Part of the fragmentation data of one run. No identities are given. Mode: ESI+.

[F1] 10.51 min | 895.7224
peak_mz	Relative
369.3508	18
537.4888	35
549.4860	4
551.5015	9
563.5027	66
577.5198	36
591.5349	3
836.6191	11
836.7643	100
895.7153	37

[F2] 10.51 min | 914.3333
peak_mz	Relative
563.5057	1
608.8618	2
609.8687	24
610.8746	28
611.8811	21
612.8870	11
613.8918	4
836.7726	2
895.7188	3
914.3322	100

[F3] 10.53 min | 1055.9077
peak_mz	Relative
421.2006	6
477.2648	9
533.3262	9
757.6117	27
785.6096	100
984.7980	5
984.8959	49
985.4117	5
1055.9044	68

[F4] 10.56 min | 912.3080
peak_mz	Relative
591.5366	9
905.7599	100
912.3187	12

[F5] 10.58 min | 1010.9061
peak_mz	Relative
102.1274	24
591.5361	2
905.7665	2
912.3322	2
912.8085	5
924.8084	2
941.8321	51
1010.9128	100

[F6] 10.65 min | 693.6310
peak_mz	Relative
147.1163	4
161.1319	4
369.3528	44
370.3562	100
371.3594	77
372.3617	29
693.6299	39

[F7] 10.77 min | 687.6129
peak_mz	Relative
287.2382	4
305.2485	29
369.3516	4
371.3665	6
383.3690	9
616.1824	6
675.6097	100
687.6081	41

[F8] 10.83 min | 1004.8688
peak_mz	Relative
603.5345	10
605.5523	14
627.5380	9
631.5672	16
653.5492	10
655.5665	28
657.5823	16
937.8253	17
954.8519	100
1004.8658	95

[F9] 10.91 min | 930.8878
peak_mz	Relative
575.5056	10
577.5204	3
601.5214	23
603.5354	64
605.5506	4
629.5526	12
631.5662	100
633.5837	32
657.5842	13
913.8257	12

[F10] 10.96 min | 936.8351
peak_mz	Relative
88.1128	100
591.5723	27
637.5563	6
653.5496	6
919.8097	6
933.8083	6

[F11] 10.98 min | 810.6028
peak_mz	Relative
184.0728	25
492.4055	5
515.4144	11
532.4063	3
537.5247	59
551.5026	8
565.5543	2
750.5807	8
793.7707	9
810.6008	100

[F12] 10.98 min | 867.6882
peak_mz	Relative
579.5367	59
580.5397	100

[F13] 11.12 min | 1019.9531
peak_mz	Relative
369.3501	18
633.5823	6
687.6309	17
709.6110	7
893.7947	51
937.8198	9
991.8657	4
1008.8161	4
1008.8963	100
1019.9536	26

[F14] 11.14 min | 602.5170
peak_mz	Relative
88.1142	21
307.1017	13
363.1716	31
419.2316	14
429.3659	13
478.3880	100
492.3703	9
492.4009	96
492.4367	7
602.5244	9

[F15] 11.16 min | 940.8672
peak_mz	Relative
633.5794	3
643.6022	10
923.8417	5
932.8619	11
937.8179	100

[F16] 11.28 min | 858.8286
peak_mz	Relative
369.3518	20
559.5461	17
561.5620	23
565.5557	100
593.5873	9
690.6115	10
758.5708	95
838.6252	13
838.8000	65
858.8295	56

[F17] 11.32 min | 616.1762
peak_mz	Relative
102.1283	2
307.1090	5
363.1756	4
391.2859	3
419.2331	7
475.2936	9
478.3901	34
492.4038	33
557.1588	10
616.1780	100

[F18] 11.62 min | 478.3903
peak_mz	Relative
88.1127	100
413.2658	19
478.3882	36

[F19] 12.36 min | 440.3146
peak_mz	Relative
87.0468	45
88.1139	43
198.9891	74
311.1147	100
380.0398	47
409.2841	88
423.2310	43
423.2561	61
423.3019	55
426.3057	77

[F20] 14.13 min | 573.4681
peak_mz	Relative
59.0617	24
384.3231	6
471.1918	5
538.5059	3
573.4623	100

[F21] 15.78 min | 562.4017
peak_mz	Relative
88.1129	17
413.2785	2
414.2719	1
465.3653	4
465.3847	7
482.4066	16
562.4021	100

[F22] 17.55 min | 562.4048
peak_mz	Relative
88.1127	16
414.2704	1
465.3795	9
482.4065	12
545.4525	2
562.4032	100

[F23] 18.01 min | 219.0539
peak_mz	Relative
56.9658	12
71.9535	9
98.9758	100
116.9867	47
134.9961	46
153.0060	12
177.0073	17
177.0442	38
195.0164	46
195.0535	52

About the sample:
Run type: pooled QC
Project: Metabolomics Workbench ST000670 - GNPS - Exposure to high fat diets and bisphenol
